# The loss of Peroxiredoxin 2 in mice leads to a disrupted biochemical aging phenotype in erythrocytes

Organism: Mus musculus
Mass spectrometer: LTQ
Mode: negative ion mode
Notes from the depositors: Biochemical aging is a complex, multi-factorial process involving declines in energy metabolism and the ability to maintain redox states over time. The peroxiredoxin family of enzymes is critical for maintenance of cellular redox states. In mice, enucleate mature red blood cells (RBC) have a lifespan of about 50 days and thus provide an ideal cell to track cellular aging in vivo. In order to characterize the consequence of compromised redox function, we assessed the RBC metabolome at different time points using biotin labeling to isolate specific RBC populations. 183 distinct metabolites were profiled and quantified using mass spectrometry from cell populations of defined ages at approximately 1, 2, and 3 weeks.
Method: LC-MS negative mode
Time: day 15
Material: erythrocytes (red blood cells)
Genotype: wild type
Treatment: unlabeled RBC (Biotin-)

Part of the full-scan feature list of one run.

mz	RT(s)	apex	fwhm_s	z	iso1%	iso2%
782.2	358	3.1e3	2	-	-	-
811.6	358	2.8e3	4	-	-	-
796.4	358	2.0e3	3	-	-	-
582.0	359	1.1e4	3	-	-	-
856.3	359	1.1e4	5	-	-	-
766.4	359	9.7e3	15	-	-	-
666.7	359	9.2e3	20	-	-	-
881.0	359	8.5e3	19	-	-	-
506.8	359	7.9e3	3	-	-	-
865.8	359	6.1e3	5	-	-	-
375.2	359	5.6e3	6	-	-	-
386.9	359	5.5e3	3	-	-	-
358.6	359	5.2e3	3	-	-	-
695.8	359	4.6e3	3	-	-	-
733.6	359	3.5e3	6	-	-	-
904.7	359	3.5e3	8	-	-	-
891.2	359	3.3e3	2	-	-	-
618.5	359	1.3e4	3	1	51	-
368.5	359	8.6e3	6	-	-	-
872.2	359	6.9e3	3	-	-	-
451.3	359	6.2e3	3	-	-	-
597.1	359	5.4e3	2	-	-	-
467.4	359	3.8e3	9	-	-	-
521.5	359	3.5e3	4	-	-	-
854.2	359	3.4e3	3	-	-	-
740.4	359	3.0e3	4	-	-	-
379.5	359	1.7e3	5	-	-	-
584.1	359	5.6e3	2	-	-	-
374.1	359	5.6e3	3	-	-	-
412.9	359	3.9e3	4	-	-	-
442.2	359	3.5e3	10	-	-	-
708.2	359	3.1e3	3	-	-	-
645.7	360	8.1e3	4	-	-	-
156.2	360	4.5e3	3	-	-	-
263.2	360	4.1e3	16	-	-	-
771.7	360	3.5e3	8	-	-	-
358.0	360	3.4e3	3	-	-	-
494.6	360	2.8e3	7	-	-	-
238.3	360	2.7e3	5	-	-	-
234.3	360	2.3e3	7	-	-	-
407.4	360	1.2e4	7	-	-	-
555.4	360	1.2e4	3	-	-	-
554.7	360	8.3e3	2	-	-	-
767.5	360	5.6e3	15	-	-	-
639.8	360	5.2e3	2	-	-	-
744.6	360	4.5e3	14	-	-	-
226.2	360	4.1e3	9	-	-	-
734.8	360	3.6e3	2	-	-	-
781.1	360	3.6e3	5	-	-	-
202.2	360	3.5e3	5	-	-	-
397.5	361	1.0e4	2	-	-	-
400.5	361	8.5e3	3	-	-	-
131.2	361	8.2e3	16	-	-	-
439.4	361	7.5e3	2	-	-	-
372.3	361	6.9e3	5	-	-	-
810.3	361	5.7e3	5	-	-	-
863.4	361	5.6e3	8	-	-	-
300.3	361	5.6e3	12	-	-	-
907.8	361	5.5e3	6	-	-	-
902.7	361	5.3e3	28	-	-	-
360.5	361	4.9e3	13	-	-	-
486.9	361	4.6e3	1	-	-	-
657.0	361	3.7e3	6	-	-	-
520.4	361	3.7e3	3	-	-	-
715.5	361	3.2e3	8	-	-	-
692.6	361	3.0e3	3	-	-	-
441.3	361	2.7e3	2	-	-	-
675.5	361	2.6e3	4	-	-	-
608.5	361	2.0e3	7	-	-	-
489.4	361	1.7e3	4	-	-	-
399.2	361	1.2e4	7	-	-	-
392.3	361	7.8e3	2	-	-	-
486.1	361	7.7e3	3	-	-	-
429.3	361	6.1e3	4	-	-	-
804.7	361	5.9e3	3	-	-	-
722.6	361	5.5e3	6	-	-	-
356.6	361	4.5e3	6	-	-	-
512.4	361	4.2e3	2	-	-	-
606.6	361	4.0e3	3	-	-	-
433.4	361	3.5e3	3	-	-	-
624.7	361	3.3e3	5	-	-	-
538.7	361	3.1e3	5	-	-	-
119.1	362	1.1e4	50	-	-	-
419.4	362	7.6e3	6	-	-	-
148.2	362	7.5e3	50	-	-	-
423.2	362	6.9e3	4	-	-	-
882.1	362	6.3e3	2	-	-	-
268.5	362	6.0e3	5	-	-	-
412.6	362	4.5e3	3	-	-	-
443.1	362	3.9e3	4	-	-	-
656.0	362	2.9e3	11	-	-	-
506.4	362	1.3e4	9	-	-	-
380.3	362	4.4e3	6	-	-	-
142.3	362	4.3e3	6	-	-	-
204.2	362	3.7e3	8	-	-	-
416.3	362	3.2e3	7	-	-	-
750.5	362	3.2e3	9	-	-	-
913.5	362	2.8e3	6	-	-	-
908.1	362	6.7e3	8	1	67	-
160.2	362	6.7e3	3	-	-	-
118.2	362	5.1e3	25	-	-	-
690.6	362	5.0e3	5	-	-	-
505.1	362	4.3e3	10	-	-	-
695.5	362	4.2e3	4	-	-	-
680.2	362	4.0e3	3	-	-	-
246.1	362	3.1e3	7	-	-	-
459.4	363	1.1e4	8	-	-	-
152.2	363	1.0e4	26	-	-	-
395.4	363	8.6e3	7	-	-	-
748.5	363	8.4e3	16	-	-	-
744.3	363	5.2e3	4	-	-	-
669.1	363	4.7e3	3	-	-	-
574.4	363	4.0e3	4	-	-	-
449.4	363	3.4e3	4	-	-	-
273.3	363	3.4e3	3	-	-	-
711.7	363	2.7e3	3	-	-	-
236.3	363	1.9e3	6	-	-	-
822.2	363	1.2e4	4	-	-	-
694.9	363	6.0e3	5	-	-	-
369.4	363	4.4e3	7	-	-	-
745.6	363	4.3e3	7	-	-	-
669.6	363	3.4e3	6	-	-	-
708.8	363	3.4e3	2	-	-	-
455.2	363	2.2e3	3	-	-	-
390.6	363	2.1e3	3	-	-	-
278.2	364	1.2e4	23	-	-	-
477.4	364	5.7e3	6	-	-	-
262.3	364	5.4e3	4	-	-	-
126.2	364	5.2e3	38	-	-	-
689.6	364	5.1e3	7	-	-	-
745.9	364	4.6e3	3	-	-	-
593.6	364	3.8e3	14	-	-	-
680.7	364	3.5e3	3	-	-	-
890.5	364	3.3e3	3	-	-	-
840.4	364	3.1e3	4	-	-	-
580.4	364	3.1e3	3	-	-	-
707.8	364	2.9e3	6	-	-	-
488.6	364	2.1e3	5	-	-	-
674.6	364	1.6e3	3	-	-	-
261.3	364	1.2e4	3	-	-	-
507.3	364	6.0e3	5	-	-	-
651.8	364	4.8e3	7	-	-	-
678.7	364	3.9e3	9	-	-	-
305.4	364	3.1e3	2	-	-	-
391.2	364	3.0e3	6	-	-	-
307.3	364	2.5e3	2	-	-	-
521.5	364	2.0e3	2	-	-	-
888.6	364	1.3e4	6	-	-	-
731.6	364	7.3e3	20	-	-	-
907.6	364	5.8e3	3	-	-	-
598.0	364	5.7e3	2	-	-	-
498.4	364	4.6e3	1	-	-	-
479.6	364	4.6e3	4	-	-	-
775.6	364	3.9e3	9	-	-	-
778.4	364	3.8e3	3	-	-	-
274.4	364	3.1e3	5	-	-	-
337.3	364	2.6e3	5	-	-	-
554.6	364	2.6e3	4	-	-	-
787.6	364	2.5e3	6	-	-	-
264.2	365	9.0e3	8	-	-	-
866.1	365	7.6e3	21	-	-	-
342.4	365	5.7e3	5	-	-	-
581.4	365	5.2e3	5	-	-	-
441.2	365	4.4e3	2	-	-	-
710.4	365	4.4e3	2	-	-	-
595.1	365	3.9e3	5	-	-	-
402.0	365	3.9e3	2	-	-	-
110.3	365	3.4e3	5	-	-	-
856.7	365	3.3e3	2	-	-	-
247.2	365	3.3e3	9	-	-	-
414.1	365	3.2e3	10	-	-	-
453.4	365	2.9e3	7	-	-	-
325.4	365	1.1e4	3	-	-	-
372.7	365	8.3e3	3	-	-	-
660.7	365	7.4e3	10	-	-	-
174.1	365	7.2e3	40	-	-	-
392.5	365	6.9e3	4	-	-	-
310.5	365	5.5e3	14	-	-	-
358.4	365	4.5e3	4	-	-	-
909.0	365	4.0e3	5	-	-	-
294.2	365	3.9e3	11	-	-	-
483.2	365	3.3e3	4	-	-	-
693.8	365	3.1e3	4	-	-	-
456.7	365	2.8e3	4	-	-	-
489.3	365	2.7e3	5	-	-	-
800.0	365	2.6e3	8	-	-	-
407.1	366	1.2e4	3	-	-	-
667.6	366	6.1e3	8	-	-	-
788.4	366	6.0e3	5	-	-	-
232.2	366	5.9e3	15	-	-	-
393.7	366	4.6e3	4	-	-	-
828.3	366	4.2e3	15	-	-	-
623.7	366	4.1e3	6	-	-	-
429.5	366	3.6e3	2	-	-	-
366.5	366	3.6e3	9	-	-	-
803.4	366	3.5e3	5	-	-	-
587.4	366	3.1e3	4	-	-	-
795.7	366	2.9e3	5	-	-	-
733.5	366	2.7e3	3	-	-	-
611.5	366	2.4e3	5	-	-	-
